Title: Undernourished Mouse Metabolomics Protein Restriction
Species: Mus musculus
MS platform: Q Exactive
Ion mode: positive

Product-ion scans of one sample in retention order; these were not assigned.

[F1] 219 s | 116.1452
116.1450/999; 74.0974/515; 70.0661/102; 72.0818/22; 98.0978/20

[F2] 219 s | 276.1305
135.0822/999; 163.0775/718; 259.1032/604; 181.0884/573; 93.0712/548; 121.0665/430; 199.0993/403; 117.0715/302; 91.0554/275; 107.0507/240; 79.0553/231; 276.1305/186; 107.0870/174; 153.0931/157

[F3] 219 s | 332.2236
173.1307/999; 201.1259/530; 72.0817/511; 86.0975/334; 74.0610/330; 101.0723/282; 259.1936/279; 203.1304/268; 139.1135/215; 121.1031/203; 187.1465/161; 215.1402/154; 128.1086/136; 69.0709/119

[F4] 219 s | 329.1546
136.0776/999; 91.0554/266; 119.0507/155; 120.0824/140; 70.0660/107; 166.0887/49; 86.0976/44; 72.0817/40; 329.1546/36; 116.0723/30; 119.0583/26; 299.9579/24; 81.0707/21

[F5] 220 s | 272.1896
58.0662/999; 272.1888/609; 81.0709/185; 123.1186/143; 84.0819/78; 133.0335/59; 115.0407/57; 95.0871/30; 140.1453/30; 72.0818/24; 87.0274/21

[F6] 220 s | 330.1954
330.1946/999; 85.0295/876; 123.0823/635; 151.0774/348; 136.0773/299; 95.0868/253; 60.0817/244; 70.0661/237; 105.0715/153; 137.0809/124; 86.0976/111; 253.1103/84; 81.0711/74; 229.1581/69

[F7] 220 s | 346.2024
72.0818/999; 86.0975/927; 201.1263/567; 229.1212/240; 215.1053/220; 187.1105/143; 70.0661/120; 247.1327/120; 132.1035/105; 155.1197/103; 88.0405/101; 96.0819/98; 84.0819/91; 107.0507/90

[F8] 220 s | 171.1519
72.0454/999; 171.1514/826; 89.0721/813; 83.0866/259; 55.0552/241; 148.9792/104; 130.9680/101; 89.9412/97; 86.0976/80; 111.0453/51; 93.0710/43; 125.0981/37; 72.0815/36; 100.1136/35

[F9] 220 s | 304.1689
72.0818/999; 159.0937/605; 188.0731/579; 205.0999/425; 132.0826/383; 287.1427/318; 113.0614/312; 144.0826/248; 55.0552/205; 146.0620/176; 130.0673/157; 84.0453/142; 170.0619/127; 304.1687/116

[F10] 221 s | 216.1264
99.0818/999; 141.0929/682; 95.0868/658; 97.0661/384; 76.0403/297; 123.0820/266; 81.0709/207; 67.0552/172; 198.1149/87; 152.1089/79; 216.1256/74; 93.0712/69; 99.0453/65; 69.0708/60

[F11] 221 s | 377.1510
377.1499/999; 243.0907/702; 172.0891/360; 69.0345/213; 57.0345/156; 216.0795/146; 198.0689/102; 86.0974/96; 70.0660/82; 99.0452/73; 81.0345/57; 61.0294/54; 53.0395/53; 71.0135/50

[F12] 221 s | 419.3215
71.0865/999; 149.0253/752; 85.1023/561; 57.0709/482; 72.0818/132; 86.0977/131; 70.0660/65; 127.1495/56; 121.0302/46; 69.0709/40; 201.1258/39; 167.0362/31; 73.0850/30; 173.1312/27

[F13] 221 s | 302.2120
72.0817/999; 143.1198/746; 171.1151/441; 86.0975/357; 157.1355/139; 132.1038/92; 185.1313/48; 55.0552/39; 203.1413/27; 189.1256/22; 231.1735/21

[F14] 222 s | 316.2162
102.0927/999; 316.2158/477; 123.1185/184; 81.0709/183; 84.0819/136; 115.0405/67; 86.0975/52; 203.1307/48; 128.1089/45; 62.0610/44; 95.0866/39; 139.1135/38; 72.0819/37; 67.0550/35

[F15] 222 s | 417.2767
72.0817/999; 217.1574/205; 173.1307/141; 282.1846/136; 183.1153/134; 201.1258/112; 128.1088/92; 86.0975/92; 55.0552/69; 70.0661/42; 101.0725/40; 74.0610/38; 138.0935/21

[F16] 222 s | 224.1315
224.1309/999; 93.0711/668; 165.0569/345; 79.0552/248; 121.0664/214; 91.0555/210; 58.0662/125; 119.0510/84; 60.0818/75; 95.0501/49; 134.0285/41; 88.0226/37; 77.0396/37; 200.9759/36

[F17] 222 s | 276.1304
135.0822/999; 259.1031/844; 163.0775/736; 93.0712/583; 181.0885/545; 121.0664/453; 117.0711/342; 199.0990/311; 79.0553/270; 91.0554/239; 107.0505/219; 107.0871/214; 276.1293/192; 153.0929/142

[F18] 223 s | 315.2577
203.1306/999; 139.1135/684; 121.1027/578; 259.1941/439; 69.0709/428; 81.0708/416; 93.0711/281; 102.0928/266; 97.1023/218; 95.0868/208; 79.0552/167; 97.0662/145; 55.0552/145; 149.0979/131

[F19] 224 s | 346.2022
72.0817/999; 86.0975/663; 201.1260/549; 187.1104/318; 215.1055/258; 229.1212/218; 70.0660/109; 169.0996/100; 132.1038/99; 55.0552/96; 88.0405/84; 118.0877/67; 156.1040/67; 247.1316/67

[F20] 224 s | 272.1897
58.0661/999; 272.1892/675; 123.1184/175; 81.0709/163; 84.0818/86; 115.0406/61; 140.1452/51; 95.0867/46; 70.0661/35; 57.0706/34

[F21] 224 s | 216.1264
99.0818/999; 141.0929/925; 95.0868/796; 97.0661/603; 76.0403/350; 123.0821/296; 81.0710/200; 67.0553/198; 99.0454/94; 93.0712/81; 216.1257/79; 152.1092/78; 69.0708/68; 198.1152/66

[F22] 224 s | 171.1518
72.0454/999; 89.0721/891; 171.1514/779; 83.0867/271; 55.0553/228; 130.9683/115; 148.9787/98; 89.9411/95; 72.0816/74; 100.1132/58; 107.9517/50; 107.0870/49; 93.0709/43; 125.0970/33

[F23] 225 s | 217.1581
86.0976/999; 146.1195/753; 93.0712/130; 142.0964/118; 96.0903/115; 100.0851/104; 157.1357/97; 217.1574/80; 99.0817/74; 135.0823/72; 72.0817/62; 97.0664/53; 163.0782/51; 98.0694/50

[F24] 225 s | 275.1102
116.0722/999; 70.0661/508; 104.0542/201; 61.0117/107; 56.0505/106; 86.0974/32; 247.1142/23

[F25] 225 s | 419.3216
71.0865/999; 149.0255/837; 85.1023/617; 57.0709/552; 72.0819/190; 86.0975/126; 70.0662/94; 127.1497/79; 121.0300/46; 120.0824/37; 60.0450/33; 167.0366/32; 200.2027/26

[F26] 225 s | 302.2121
159.0938/999; 285.1271/575; 132.0826/494; 70.0661/369; 72.0817/260; 170.0624/249; 114.0566/217; 130.0669/200; 116.0722/193; 144.0827/145; 143.1199/138; 171.1150/100; 86.0975/79; 142.0669/67

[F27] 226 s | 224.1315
224.1311/999; 93.0711/669; 165.0569/335; 79.0553/254; 121.0664/225; 91.0554/170; 58.0662/141; 60.0818/89; 119.0509/60; 155.9770/48; 77.0395/44; 126.0235/43; 95.0507/39; 113.9651/32

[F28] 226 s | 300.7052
102.0927/999; 193.1412/817; 123.1185/417; 81.0710/402; 84.0819/263; 202.1102/230; 216.1258/212; 99.0455/204; 300.7048/174; 159.0672/132; 145.0514/122; 62.0610/119; 103.0963/91; 67.0552/64

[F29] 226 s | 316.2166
102.0928/999; 316.2163/432; 81.0710/190; 123.1186/160; 84.0818/105; 203.1303/79; 85.0294/72; 121.1024/71; 86.0976/68; 69.0710/64; 139.1136/64; 204.1347/58; 67.0552/57; 128.1085/46

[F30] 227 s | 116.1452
116.1450/999; 74.0974/488; 70.0661/150; 72.0818/20; 98.0978/17

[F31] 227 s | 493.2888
493.2873/999; 120.0586/508; 70.0661/468; 119.0509/447; 265.0894/402; 155.1200/397; 91.0555/335; 98.0978/281; 84.0819/278; 112.1137/255; 251.0732/214; 100.0771/210; 113.0728/161; 279.1378/145

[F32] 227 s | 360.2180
72.0818/999; 86.0976/660; 70.0661/433; 229.1217/360; 201.1256/267; 102.0928/241; 102.0563/214; 84.0455/201; 243.1371/163; 132.1037/136; 55.0553/105; 183.1150/99; 197.1311/96; 120.0821/91

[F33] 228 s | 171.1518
72.0454/999; 89.0722/879; 171.1516/758; 83.0866/243; 55.0552/211; 148.9789/108; 130.9682/79; 89.9410/79; 107.0869/56; 93.0713/54; 100.1131/43; 111.0455/39; 107.9517/38; 86.0980/33

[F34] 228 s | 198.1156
95.0868/999; 76.0403/575; 67.0552/295; 152.1091/241; 81.0710/235; 123.0820/115; 198.1152/101; 74.0247/62; 55.0552/60; 93.0712/54; 126.9576/40; 58.0662/38; 69.0709/33; 79.0552/32

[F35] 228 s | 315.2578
203.1306/999; 121.1030/759; 139.1136/609; 259.1942/494; 81.0709/410; 69.0710/374; 93.0713/305; 97.1025/206; 79.0552/204; 102.0928/197; 95.0868/183; 97.0661/163; 55.0553/150; 67.0552/137

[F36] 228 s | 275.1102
116.0722/999; 70.0661/504; 104.0543/203; 56.0505/100; 61.0117/86; 86.0973/59; 84.0454/35; 197.1315/32; 247.1146/29

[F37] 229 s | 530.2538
86.0976/999; 84.0455/407; 70.0660/274; 512.2412/215; 74.0611/215; 152.1091/194; 72.0817/163; 130.0517/159; 198.1153/156; 169.0629/154; 243.1369/150; 102.0565/132; 197.1310/117; 215.1419/113

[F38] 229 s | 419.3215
71.0865/999; 149.0253/775; 57.0709/511; 85.1024/479; 86.0975/446; 173.1306/208; 72.0817/115; 201.1258/112; 219.1366/100; 74.0611/67; 60.0453/51; 87.0564/45; 70.0659/44; 127.1499/40

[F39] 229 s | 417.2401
72.0818/999; 86.0976/416; 143.1199/128; 55.0553/116; 187.1105/97; 201.1265/84; 84.0819/80; 216.1259/78; 70.0661/71; 99.0454/64; 229.1211/61; 102.0562/61; 247.1317/60; 183.1160/57

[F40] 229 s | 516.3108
72.0817/999; 86.0975/536; 185.1673/213; 70.0661/174; 213.1624/142; 328.1911/136; 187.0737/129; 159.0788/118; 399.2281/86; 118.0879/73; 55.0552/63; 304.1537/58; 229.1213/46; 84.0456/33

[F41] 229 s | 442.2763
206.1203/999; 442.2759/799; 107.0506/777; 72.0817/695; 205.1363/190; 149.0615/124; 70.0661/121; 102.0928/79; 86.0978/69; 100.0770/60; 277.1968/55; 276.2110/54; 120.0825/51; 84.0818/50

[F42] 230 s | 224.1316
224.1310/999; 93.0712/704; 165.0568/386; 79.0552/266; 91.0554/239; 121.0668/191; 58.0662/129; 60.0817/88; 119.0508/82; 121.1026/67; 95.0505/47; 77.0394/41; 155.9766/38; 200.9756/37

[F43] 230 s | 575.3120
72.0817/999; 86.0976/345; 84.0456/279; 242.1530/228; 260.1631/190; 217.0847/169; 171.0792/162; 74.0611/159; 243.1369/135; 101.0722/129; 129.0676/121; 228.1370/116; 197.1311/101; 83.0614/90

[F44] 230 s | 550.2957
120.0824/999; 72.0817/689; 219.1519/257; 118.0879/209; 247.1468/188; 286.1427/148; 84.0455/85; 70.0662/82; 169.0628/71; 129.1040/67; 304.1546/66; 376.1909/59; 86.0974/50; 102.0564/45

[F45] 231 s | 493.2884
493.2874/999; 119.0508/474; 155.1200/441; 120.0586/413; 265.0894/374; 91.0555/315; 98.0977/292; 112.1136/212; 70.0661/211; 251.0732/205; 100.0770/202; 84.0820/169; 113.0724/149; 146.0383/109

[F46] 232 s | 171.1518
72.0454/999; 171.1514/911; 89.0721/823; 55.0552/301; 83.0866/301; 148.9788/140; 130.9684/129; 125.0977/87; 89.9412/79; 107.9517/55; 69.0710/49; 111.0456/41; 71.9304/39; 84.9305/32

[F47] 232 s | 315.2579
203.1304/999; 121.1029/771; 139.1137/684; 69.0708/452; 259.1932/410; 93.0712/316; 81.0710/297; 97.1024/240; 79.0553/198; 97.0661/172; 67.0552/154; 95.0866/146; 149.0984/142; 55.0552/124

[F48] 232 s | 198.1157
95.0868/999; 76.0403/482; 67.0553/261; 152.1089/248; 81.0710/226; 123.0821/95; 198.1150/94; 93.0711/63; 55.0553/48; 74.0246/46; 79.0551/42; 126.9570/36; 81.0751/35; 98.0614/33

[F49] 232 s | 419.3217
71.0865/999; 149.0255/810; 85.1023/612; 57.0709/575; 86.0975/175; 72.0818/164; 173.1309/76; 127.1499/70; 201.1270/57; 70.0660/57; 159.0944/53; 188.0735/51; 205.1011/46; 167.0364/41

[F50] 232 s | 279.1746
86.0976/999; 149.0254/330; 120.0825/163; 69.0709/115; 219.0603/66; 201.0493/51; 166.0884/47; 279.1726/39; 57.0708/22; 204.0468/21

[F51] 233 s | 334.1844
104.0543/999; 203.0876/800; 175.0923/752; 56.0505/610; 86.0975/418; 130.0703/388; 132.1038/322; 203.1422/281; 61.0117/272; 127.0882/119; 157.0777/87; 157.1352/80; 158.0659/77; 316.1698/72

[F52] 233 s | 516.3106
72.0818/999; 86.0975/727; 70.0661/393; 185.1673/194; 187.0740/173; 328.1914/148; 213.1634/131; 159.0785/119; 118.0878/85; 516.3159/77; 55.0550/74; 112.0884/73; 99.0563/62; 363.9069/62

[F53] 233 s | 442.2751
206.1203/999; 72.0818/885; 107.0506/783; 442.2760/778; 86.0975/296; 200.1421/283; 70.0661/243; 205.1366/204; 228.1381/191; 102.0928/184; 215.1414/144; 149.0621/136; 229.1570/127; 84.0819/111

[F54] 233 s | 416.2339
202.1101/999; 416.2331/727; 145.0516/625; 123.1185/396; 81.0710/374; 84.0819/262; 99.0455/248; 102.0927/186; 216.1257/178; 72.0817/155; 115.0407/138; 70.0660/121; 86.0976/115; 159.0670/114

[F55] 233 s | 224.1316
224.1312/999; 93.0712/809; 165.0568/415; 79.0553/308; 91.0555/219; 121.0664/213; 58.0661/161; 60.0817/103; 119.0507/83; 107.0871/60; 95.0505/55; 200.9755/51; 77.0396/50; 155.9769/40

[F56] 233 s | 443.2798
72.0818/999; 70.0661/956; 107.0507/703; 206.1206/693; 443.2806/565; 86.0975/365; 215.1418/324; 207.1233/191; 229.1580/152; 228.1380/148; 84.0821/133; 205.1363/120; 183.1152/112; 102.0928/108

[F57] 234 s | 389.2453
86.0976/999; 173.1308/454; 189.1261/360; 201.1261/241; 105.0714/102; 60.0454/89; 87.0566/88; 76.0402/60; 141.1042/48; 159.0934/46; 314.2123/44; 128.1091/41; 164.0727/36; 300.1753/34

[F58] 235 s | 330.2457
72.0818/999; 171.1514/299; 199.1468/185; 86.0975/159; 116.1086/149; 185.1667/66; 55.0553/56; 213.1639/54; 84.0819/33; 81.0711/28; 123.1184/21

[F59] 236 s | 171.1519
72.0454/999; 89.0721/998; 171.1515/987; 83.0867/313; 55.0553/225; 148.9791/119; 89.9411/87; 86.0974/65; 125.0979/65; 72.0817/57; 111.0820/54; 100.1134/52; 69.0708/49; 107.0873/48

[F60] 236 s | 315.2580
203.1309/999; 139.1138/579; 121.1029/568; 259.1946/387; 81.0709/345; 69.0709/329; 93.0712/269; 97.1025/195; 97.0662/190; 55.0552/160; 95.0868/132; 79.0553/126; 185.1202/115; 83.0504/105
